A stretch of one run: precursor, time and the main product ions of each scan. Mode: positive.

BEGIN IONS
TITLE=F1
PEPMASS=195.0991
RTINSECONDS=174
195.097 100
136.008 31
183.055 29
152.960 28
176.058 28
175.060 27
167.976 27
97.064 25
137.055 24
152.987 23
176.027 23
151.074 22
152.079 22
153.948 22
167.142 22
118.040 20
83.048 20
178.093 20
END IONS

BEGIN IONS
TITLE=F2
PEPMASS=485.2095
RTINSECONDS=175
254.100 100
172.096 49
255.105 16
173.103 11
129.055 8
467.135 8
402.209 7
360.286 7
456.136 7
251.134 7
158.077 7
181.985 6
425.323 6
183.109 6
227.152 6
263.049 6
88.047 6
229.107 6
END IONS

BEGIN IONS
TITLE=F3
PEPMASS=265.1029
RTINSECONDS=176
193.144 100
235.077 86
207.063 78
209.030 76
115.982 75
207.099 74
223.093 71
171.103 70
135.078 69
240.244 69
158.125 68
202.103 66
252.043 64
170.988 63
174.049 63
209.110 62
255.272 61
166.085 56
END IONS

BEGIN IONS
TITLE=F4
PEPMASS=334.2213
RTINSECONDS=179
215.128 100
199.134 65
200.076 57
137.058 57
178.070 57
153.091 52
307.099 48
244.139 47
250.108 46
109.103 45
312.193 44
319.279 43
279.136 43
214.134 40
265.097 40
168.925 39
193.086 39
163.081 37
END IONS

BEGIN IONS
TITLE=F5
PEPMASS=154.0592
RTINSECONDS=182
154.060 100
127.036 22
95.049 15
95.086 13
136.059 13
135.043 12
113.968 12
110.036 11
151.034 10
109.099 10
137.101 9
141.053 8
END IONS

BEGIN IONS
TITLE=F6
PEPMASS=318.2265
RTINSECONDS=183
318.229 100
199.133 82
140.984 65
274.930 58
151.039 57
168.079 57
285.885 57
283.142 55
102.095 49
303.296 49
155.104 49
198.085 49
152.106 48
178.058 43
157.081 43
286.037 43
165.123 41
200.131 40
END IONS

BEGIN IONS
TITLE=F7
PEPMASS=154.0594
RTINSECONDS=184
154.060 100
127.037 30
141.057 21
121.044 14
122.050 12
133.063 12
101.021 11
135.041 9
109.103 9
143.031 9
125.964 9
94.035 8
124.013 8
93.031 8
125.053 8
101.041 8
112.017 8
132.045 7
END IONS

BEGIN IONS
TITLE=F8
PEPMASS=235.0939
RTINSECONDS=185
235.094 100
173.079 41
217.106 34
219.105 30
180.120 18
179.174 17
167.106 16
175.068 16
219.208 16
174.072 16
159.071 16
158.077 14
222.049 13
195.097 13
214.183 13
209.102 13
218.070 13
218.100 12
END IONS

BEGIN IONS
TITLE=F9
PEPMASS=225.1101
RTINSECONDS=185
225.110 100
207.105 65
207.140 45
147.049 44
113.063 42
191.141 42
147.126 39
208.161 39
207.166 38
125.101 37
83.050 36
109.102 36
208.142 35
137.058 34
141.954 34
196.145 34
131.087 34
207.067 34
END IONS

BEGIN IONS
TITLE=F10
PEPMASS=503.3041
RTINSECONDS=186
307.110 100
107.051 42
171.092 42
95.084 41
308.122 40
220.133 38
220.068 37
431.202 37
371.094 36
136.077 36
363.097 36
125.062 35
121.064 35
309.115 35
325.195 35
225.167 34
210.028 34
388.156 34
END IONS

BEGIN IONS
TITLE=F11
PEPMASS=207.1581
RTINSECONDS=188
176.082 100
161.056 66
149.062 62
131.110 49
131.039 48
175.068 46
146.074 44
129.037 38
141.973 37
190.097 36
207.160 35
123.005 35
109.103 34
84.959 32
135.098 32
162.064 32
189.126 32
99.078 31
END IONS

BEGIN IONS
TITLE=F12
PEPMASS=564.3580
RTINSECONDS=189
564.352 100
133.085 66
547.332 61
462.048 37
239.126 34
335.082 34
409.249 32
548.322 30
285.173 29
325.196 29
532.035 29
526.090 28
287.329 28
476.076 28
424.912 27
253.151 27
402.038 27
263.091 27
END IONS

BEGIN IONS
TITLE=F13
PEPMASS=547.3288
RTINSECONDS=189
177.115 100
133.086 82
545.199 75
267.150 63
547.334 63
97.064 62
482.286 56
129.058 55
179.118 55
149.105 55
172.101 55
238.073 53
151.088 53
83.051 51
507.274 51
359.211 51
349.875 50
529.571 50
END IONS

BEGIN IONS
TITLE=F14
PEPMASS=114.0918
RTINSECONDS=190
114.091 100
96.089 15
END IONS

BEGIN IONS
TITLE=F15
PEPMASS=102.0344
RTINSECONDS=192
79.019 100
97.031 88
88.025 40
87.995 20
84.960 20
END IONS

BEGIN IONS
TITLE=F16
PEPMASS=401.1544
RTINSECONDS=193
401.156 100
399.139 33
185.113 20
369.124 18
209.073 14
399.298 14
207.112 13
304.076 12
360.192 11
178.087 11
330.209 11
140.147 11
204.073 11
259.107 11
172.100 10
235.043 10
249.109 10
261.092 10
END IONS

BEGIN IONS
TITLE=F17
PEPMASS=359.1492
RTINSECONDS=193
179.073 100
207.095 84
161.057 80
137.059 78
151.082 65
287.125 63
163.075 61
309.109 52
193.091 51
342.147 51
281.082 50
274.073 48
123.122 46
161.101 46
211.075 46
165.100 45
331.152 45
147.045 41
END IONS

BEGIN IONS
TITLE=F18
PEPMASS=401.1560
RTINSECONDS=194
401.152 100
185.116 38
399.308 28
399.140 27
186.122 26
271.109 23
256.099 22
167.071 22
183.078 22
257.159 21
385.208 21
246.147 21
338.234 21
239.120 21
121.066 20
174.133 20
241.057 19
293.070 19
END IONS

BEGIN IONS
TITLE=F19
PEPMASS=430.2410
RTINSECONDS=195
268.114 100
185.114 44
186.112 26
172.095 23
219.100 20
217.050 18
259.149 16
145.016 15
353.073 15
411.065 15
285.197 14
189.052 14
211.104 14
216.125 14
423.692 14
412.223 14
323.052 13
161.119 13
END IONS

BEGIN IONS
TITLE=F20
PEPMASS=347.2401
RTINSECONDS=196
185.115 100
207.108 14
231.046 10
133.068 9
145.028 9
243.143 9
248.019 9
166.092 9
169.086 8
288.166 8
89.008 8
181.091 8
263.078 8
164.016 8
340.211 8
264.777 8
275.141 8
208.105 7
END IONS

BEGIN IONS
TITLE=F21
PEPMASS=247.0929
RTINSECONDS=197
172.096 100
115.072 68
101.060 59
186.110 56
87.046 42
135.082 40
167.069 38
171.048 38
207.100 37
193.080 37
128.990 36
129.073 36
211.130 36
245.072 36
97.991 34
201.045 33
177.004 33
149.090 29
END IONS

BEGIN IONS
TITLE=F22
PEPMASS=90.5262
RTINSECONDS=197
88.025 100
79.027 24
END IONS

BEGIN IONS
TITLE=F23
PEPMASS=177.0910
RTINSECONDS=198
177.089 100
165.078 56
160.081 51
139.012 48
130.090 42
147.076 41
175.063 40
159.023 38
116.068 35
147.044 34
154.059 34
155.119 34
146.071 33
150.009 33
141.095 32
132.002 31
97.992 30
141.951 27
END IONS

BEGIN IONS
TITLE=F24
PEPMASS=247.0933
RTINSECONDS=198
247.092 100
172.097 50
186.110 45
85.031 25
226.063 24
213.148 24
201.070 22
199.110 22
234.096 22
244.092 21
125.989 21
95.088 19
174.099 19
229.155 19
210.158 18
219.090 18
111.984 18
205.124 18
END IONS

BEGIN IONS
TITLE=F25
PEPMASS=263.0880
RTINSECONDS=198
263.090 100
144.062 68
228.151 54
215.130 53
227.158 50
205.093 46
109.104 44
227.128 44
151.041 43
144.113 42
219.096 41
240.016 41
209.168 40
101.063 39
233.151 39
239.077 39
185.118 38
171.100 37
END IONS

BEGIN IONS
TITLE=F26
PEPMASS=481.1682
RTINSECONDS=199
481.164 100
137.061 36
211.061 36
254.100 34
433.161 29
211.083 26
136.935 25
159.094 25
265.088 25
192.087 24
383.097 23
233.069 22
241.157 20
301.215 20
263.081 20
185.108 19
239.099 19
251.134 19
END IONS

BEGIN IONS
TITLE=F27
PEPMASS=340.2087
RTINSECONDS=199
175.076 100
89.061 64
124.079 62
133.095 60
187.081 60
123.120 57
177.118 57
151.100 53
195.072 51
320.218 51
159.081 50
311.126 50
317.031 50
124.042 48
179.102 48
220.992 48
311.028 48
313.110 48
END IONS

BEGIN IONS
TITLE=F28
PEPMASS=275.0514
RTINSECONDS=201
275.052 100
268.080 33
239.096 33
184.074 31
215.064 31
239.154 31
214.116 30
87.042 28
240.131 28
215.130 26
231.140 26
244.099 26
83.051 25
150.070 25
243.155 24
245.062 24
99.060 23
232.177 23
END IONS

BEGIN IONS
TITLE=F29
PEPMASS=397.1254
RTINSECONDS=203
211.094 100
397.125 94
207.100 35
161.094 24
250.114 22
140.072 22
274.100 22
277.090 22
261.108 21
102.091 21
288.108 21
170.056 20
129.055 19
344.091 19
232.075 19
249.112 18
325.010 18
381.180 18
END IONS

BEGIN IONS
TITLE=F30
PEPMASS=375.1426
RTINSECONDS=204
179.071 100
147.044 21
161.059 17
180.076 14
171.103 10
119.047 8
123.046 7
95.049 7
321.172 7
134.037 7
164.082 6
144.077 6
273.113 6
199.068 6
186.111 6
154.061 6
159.043 6
151.080 6
END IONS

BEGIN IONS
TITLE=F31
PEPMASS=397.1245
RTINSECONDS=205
397.127 100
395.104 22
181.086 22
162.152 21
163.113 21
134.097 19
264.056 19
142.055 19
214.110 18
351.700 18
395.226 18
309.169 18
391.119 17
227.743 17
329.170 16
209.078 16
253.104 16
115.040 16
END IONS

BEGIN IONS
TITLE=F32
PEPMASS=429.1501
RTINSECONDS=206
429.153 100
232.069 60
427.139 39
226.969 21
221.051 20
234.091 18
311.206 18
208.119 18
301.150 17
259.146 16
211.095 16
220.092 15
223.027 15
269.025 15
201.038 15
260.027 15
401.703 15
257.076 14
END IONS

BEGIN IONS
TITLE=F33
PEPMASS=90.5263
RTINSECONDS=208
88.024 100
79.018 79
82.016 29
END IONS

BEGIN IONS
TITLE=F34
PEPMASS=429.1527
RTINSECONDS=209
429.149 100
427.133 91
232.067 82
96.093 78
182.035 70
165.089 69
250.083 69
205.047 68
234.084 65
332.667 62
202.055 58
213.125 55
367.105 55
249.112 53
251.131 53
291.085 53
229.176 51
283.142 50
END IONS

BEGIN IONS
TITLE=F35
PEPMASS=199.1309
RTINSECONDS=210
199.130 100
98.977 30
158.004 30
178.196 30
107.061 28
156.121 28
125.064 26
120.049 25
97.064 24
139.111 22
181.119 21
182.111 20
156.997 19
183.140 19
180.109 18
93.934 11
182.965 6
END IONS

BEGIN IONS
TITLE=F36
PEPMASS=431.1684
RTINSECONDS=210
431.164 100
249.107 45
429.148 43
250.082 40
251.090 40
195.101 37
364.107 34
292.182 33
229.050 32
155.089 31
321.083 30
254.060 28
429.309 28
205.049 27
397.161 26
428.736 26
142.044 26
181.058 26
END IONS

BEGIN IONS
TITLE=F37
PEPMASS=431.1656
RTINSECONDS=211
431.168 100
232.069 52
207.065 37
429.151 37
313.145 32
227.125 32
312.063 30
87.055 29
205.129 28
145.049 28
240.090 28
203.167 28
172.099 27
238.144 26
268.125 26
415.227 25
255.050 24
272.168 23
END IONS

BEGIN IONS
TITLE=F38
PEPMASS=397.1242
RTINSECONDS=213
397.122 100
204.074 43
207.105 39
202.061 38
380.156 33
184.126 30
336.248 29
366.676 28
293.165 28
289.111 27
102.057 27
311.133 27
225.107 26
395.179 25
205.076 25
259.159 25
218.058 25
268.152 25
END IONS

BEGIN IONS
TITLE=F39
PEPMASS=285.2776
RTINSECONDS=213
285.275 100
262.108 54
137.065 40
252.061 40
123.119 39
210.161 38
99.114 36
176.095 36
225.111 36
253.107 36
183.099 36
210.089 35
85.106 34
181.084 34
275.058 34
127.147 33
173.095 33
258.059 32
END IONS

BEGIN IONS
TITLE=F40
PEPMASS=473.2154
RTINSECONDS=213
249.108 100
247.093 63
248.093 27
259.059 18
236.062 16
284.190 16
265.112 15
342.139 14
328.168 14
420.074 14
183.064 13
283.072 13
199.130 12
267.085 12
279.162 12
161.101 12
341.129 12
181.087 11
END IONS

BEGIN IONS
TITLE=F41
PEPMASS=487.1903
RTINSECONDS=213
263.087 100
259.055 33
264.089 30
249.108 28
237.077 25
181.091 21
265.103 21
485.238 20
487.184 20
284.184 20
167.078 18
263.129 18
176.082 17
225.083 16
248.100 16
293.070 16
166.085 16
171.100 16
END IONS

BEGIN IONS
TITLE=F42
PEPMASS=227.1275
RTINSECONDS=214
181.088 100
209.115 94
227.126 74
178.097 42
167.067 31
211.092 31
135.082 25
149.061 25
123.122 22
179.111 20
167.047 19
164.083 18
182.094 18
166.057 17
177.057 17
149.098 17
209.154 17
215.109 16
END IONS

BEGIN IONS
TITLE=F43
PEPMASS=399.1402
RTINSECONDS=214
399.143 100
204.073 73
397.126 21
177.093 20
197.082 19
392.229 18
202.118 18
262.144 18
218.058 17
355.135 15
364.202 15
397.098 15
376.996 15
207.100 14
318.186 14
207.071 14
213.056 14
381.173 14
END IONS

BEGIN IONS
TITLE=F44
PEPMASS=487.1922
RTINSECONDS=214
263.089 100
247.095 37
264.092 16
251.822 8
248.095 6
263.204 6
263.128 6
281.169 6
95.048 6
158.112 6
281.101 6
287.117 6
131.053 6
217.085 6
203.116 6
261.081 5
285.173 5
304.119 5
END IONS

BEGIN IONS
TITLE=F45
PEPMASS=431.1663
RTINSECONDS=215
431.168 100
429.156 43
209.077 26
205.132 25
251.090 23
247.008 19
195.099 18
351.134 18
210.120 18
178.117 17
167.080 17
172.092 17
207.105 17
194.087 16
224.091 16
316.224 16
233.121 16
243.149 16
END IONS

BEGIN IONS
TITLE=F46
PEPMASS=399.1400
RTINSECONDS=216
399.142 100
161.088 53
397.131 52
143.098 48
95.086 44
243.100 44
370.107 44
205.053 43
207.100 41
264.079 41
334.184 41
169.091 41
272.033 41
397.190 41
140.150 40
298.163 40
208.102 39
125.058 38
END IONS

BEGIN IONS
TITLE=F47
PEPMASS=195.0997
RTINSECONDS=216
176.079 100
173.119 65
195.103 62
174.078 51
193.083 48
177.086 43
143.052 42
173.145 39
136.925 37
139.076 37
154.061 37
153.958 34
178.093 32
141.980 31
135.043 29
187.111 29
166.154 29
192.073 26
END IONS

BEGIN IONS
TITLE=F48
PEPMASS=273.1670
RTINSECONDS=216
273.167 100
173.046 17
221.128 16
155.072 15
195.135 15
190.070 14
180.139 14
207.109 14
125.093 13
239.200 13
215.092 12
147.114 12
229.959 11
271.080 11
141.093 10
160.121 10
95.051 10
189.093 10
END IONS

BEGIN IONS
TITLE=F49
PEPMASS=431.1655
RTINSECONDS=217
431.171 100
429.149 99
234.083 97
205.046 79
195.100 72
111.045 49
194.087 48
225.057 48
247.130 47
251.094 47
181.079 44
246.131 44
250.085 44
151.078 44
116.070 43
326.132 43
397.229 43
207.094 41
END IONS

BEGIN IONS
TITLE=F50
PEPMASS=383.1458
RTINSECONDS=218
383.145 100
211.095 24
223.086 20
89.057 19
330.231 19
310.060 18
372.060 16
205.107 15
360.939 15
341.239 15
209.070 14
209.090 14
224.029 14
375.211 14
138.060 14
250.064 14
345.143 14
336.106 13
END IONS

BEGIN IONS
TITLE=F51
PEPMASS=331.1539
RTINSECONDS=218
331.150 100
287.125 93
253.122 69
145.922 58
211.065 53
253.084 52
151.076 48
255.098 47
206.062 41
284.121 41
301.141 41
138.137 40
164.082 40
150.065 40
152.076 39
149.066 38
197.059 38
164.064 37
END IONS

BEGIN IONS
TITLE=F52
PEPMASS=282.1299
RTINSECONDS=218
282.133 100
101.062 40
186.115 38
149.131 34
265.147 28
218.049 25
139.114 25
254.082 23
145.100 23
197.062 23
123.120 22
219.181 21
193.050 20
192.175 20
239.019 20
107.092 19
123.082 19
208.019 18
END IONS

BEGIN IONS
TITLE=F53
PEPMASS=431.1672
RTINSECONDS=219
431.167 100
429.156 33
234.083 32
205.048 26
250.080 25
415.147 18
195.102 17
237.121 17
325.142 17
243.096 15
343.155 15
140.072 14
192.037 14
429.321 13
193.157 13
221.092 13
311.080 13
355.104 13
END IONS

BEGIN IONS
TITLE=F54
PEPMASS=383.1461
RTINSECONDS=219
383.145 100
381.129 25
145.052 16
169.044 15
143.100 14
226.024 13
369.334 13
181.087 12
187.099 12
350.098 12
200.163 11
272.118 11
272.148 11
246.134 11
193.064 11
381.269 11
259.120 10
140.065 10
END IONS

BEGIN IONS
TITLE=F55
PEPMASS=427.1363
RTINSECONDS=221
427.137 100
250.080 39
230.056 17
184.074 17
177.115 13
193.050 13
148.104 13
199.060 13
232.068 13
313.202 13
210.178 12
379.079 12
205.046 11
188.126 11
172.103 11
268.116 11
228.091 11
237.092 11
END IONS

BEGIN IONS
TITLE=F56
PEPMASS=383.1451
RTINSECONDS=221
383.147 100
381.122 39
249.081 36
141.050 29
268.139 28
325.225 27
261.121 26
233.093 25
254.133 25
145.069 24
351.118 24
319.187 23
323.091 23
202.106 23
338.077 22
211.165 22
347.222 22
337.985 21
END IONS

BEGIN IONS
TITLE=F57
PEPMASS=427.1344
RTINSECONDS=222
250.080 100
205.046 61
427.138 60
151.114 34
387.080 33
251.086 32
183.067 32
342.088 30
315.147 29
205.120 28
347.096 28
235.101 28
402.018 28
411.170 26
328.056 26
411.053 25
189.054 24
284.174 24
END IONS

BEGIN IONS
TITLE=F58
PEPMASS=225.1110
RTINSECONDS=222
225.109 100
181.082 68
149.136 49
168.012 47
210.092 47
130.085 44
165.059 42
165.089 40
207.137 40
188.036 39
166.087 38
119.088 36
164.041 35
192.076 34
193.083 34
167.071 32
134.093 32
209.122 32
END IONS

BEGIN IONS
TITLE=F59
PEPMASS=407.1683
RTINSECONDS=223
167.070 100
183.064 30
137.060 22
227.090 22
168.072 20
151.075 20
209.082 19
181.087 15
105.073 15
251.128 14
193.089 13
221.119 13
219.096 13
128.043 13
342.143 12
133.086 12
167.021 12
331.122 12
END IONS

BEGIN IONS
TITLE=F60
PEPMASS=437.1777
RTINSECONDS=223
167.069 100
183.064 91
210.087 86
228.095 44
227.089 42
155.070 42
437.174 40
137.060 36
181.085 34
305.255 30
123.042 28
309.113 25
437.179 25
141.149 25
311.087 25
434.995 25
261.192 25
168.070 24
END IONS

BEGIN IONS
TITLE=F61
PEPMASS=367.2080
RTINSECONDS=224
367.209 100
153.063 20
99.053 15
169.054 15
283.082 15
193.119 15
123.111 14
333.211 14
207.105 14
257.063 14
242.081 13
323.213 13
350.017 13
304.225 13
305.148 13
365.226 12
302.196 12
246.187 12
END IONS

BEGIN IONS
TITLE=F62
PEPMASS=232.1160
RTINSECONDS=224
172.097 100
173.100 38
97.103 29
213.015 26
222.093 25
170.069 23
186.119 22
159.078 21
87.046 21
140.911 21
145.116 21
141.093 20
215.073 19
143.993 19
216.172 18
230.044 13
184.911 7
END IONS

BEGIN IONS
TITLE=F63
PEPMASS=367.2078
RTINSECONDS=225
367.210 100
365.185 32
365.125 28
243.127 24
183.064 21
184.134 21
277.093 21
238.042 20
255.056 20
295.084 20
275.137 20
356.075 19
173.082 19
209.075 18
179.105 18
279.022 18
99.078 17
130.124 17
END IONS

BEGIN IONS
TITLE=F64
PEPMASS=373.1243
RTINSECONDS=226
373.126 100
192.040 66
325.113 58
137.064 55
265.087 54
357.192 48
190.100 45
263.065 37
189.091 36
355.159 34
172.092 33
193.083 32
271.067 31
139.104 31
270.086 31
151.038 30
143.147 30
171.074 30
END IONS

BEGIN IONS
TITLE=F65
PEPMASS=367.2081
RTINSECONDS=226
367.210 100
317.874 20
238.150 19
348.237 18
292.119 17
254.108 16
263.178 15
336.077 15
339.134 15
268.165 15
291.096 15
292.090 15
169.049 14
179.065 14
267.046 14
173.082 13
161.068 13
196.053 13
END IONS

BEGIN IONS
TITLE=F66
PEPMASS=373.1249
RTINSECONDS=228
373.122 100
195.060 54
193.160 33
185.168 32
149.059 32
177.057 31
194.095 30
285.116 29
173.095 29
325.114 29
192.041 28
247.077 25
120.084 25
184.169 25
178.055 23
136.965 23
208.117 23
319.219 23
END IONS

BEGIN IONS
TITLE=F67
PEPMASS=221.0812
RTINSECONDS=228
221.079 100
205.051 65
187.038 34
206.061 33
161.154 26
191.073 25
192.081 25
177.057 24
208.094 24
191.033 24
205.081 23
119.068 21
179.012 21
161.058 21
185.114 21
201.084 20
203.142 20
105.067 18
END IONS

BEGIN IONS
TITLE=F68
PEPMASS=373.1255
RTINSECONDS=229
373.129 100
151.040 76
223.054 66
196.072 61
192.046 60
178.060 52
179.071 50
145.083 50
202.100 48
187.110 47
325.115 47
349.169 47
191.072 45
231.070 45
103.059 44
146.069 44
256.102 44
191.107 44
END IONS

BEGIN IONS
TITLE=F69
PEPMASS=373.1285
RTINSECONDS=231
373.128 100
179.073 61
192.041 60
304.072 42
161.060 39
105.069 39
114.057 39
231.049 39
177.056 38
205.093 38
196.076 37
178.069 36
147.039 36
167.075 35
95.050 35
150.070 35
197.081 35
213.183 34
END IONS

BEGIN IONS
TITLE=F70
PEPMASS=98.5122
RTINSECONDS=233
98.513 100
89.943 66
89.504 59
87.007 23
END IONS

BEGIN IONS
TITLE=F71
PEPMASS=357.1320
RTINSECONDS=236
339.122 100
357.130 57
321.112 51
355.282 45
161.061 43
137.059 38
307.096 36
155.114 34
268.087 33
328.117 30
206.074 29
287.080 28
307.155 26
277.083 26
322.117 24
278.140 23
355.126 23
189.074 23
END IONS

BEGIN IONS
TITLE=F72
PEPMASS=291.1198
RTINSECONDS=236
291.121 100
216.074 66
264.072 50
229.077 45
148.048 40
151.102 38
227.164 37
160.927 36
221.072 36
135.117 36
211.142 34
240.105 34
257.175 34
273.163 34
127.073 32
210.968 31
217.083 30
267.069 30
END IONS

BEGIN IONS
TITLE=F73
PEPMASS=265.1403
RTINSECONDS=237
107.104 100
138.994 100
153.162 92
265.144 92
232.105 90
249.116 90
122.988 86
190.059 85
213.131 85
205.085 79
159.091 76
247.127 73
217.079 72
207.163 68
172.048 65
236.102 44
249.144 27
175.036 21
END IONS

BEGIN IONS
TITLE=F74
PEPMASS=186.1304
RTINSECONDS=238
163.114 100
186.131 90
145.105 82
169.129 60
97.045 50
101.041 48
176.085 47
164.111 42
135.082 36
161.013 36
100.066 35
79.023 27
170.204 20
123.118 17
99.060 11
END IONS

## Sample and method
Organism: Homo sapiens
MS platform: maXis
Preparation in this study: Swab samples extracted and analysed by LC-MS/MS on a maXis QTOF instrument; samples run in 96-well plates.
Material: skin of right hand
Data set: Amazon skin and environmental samples
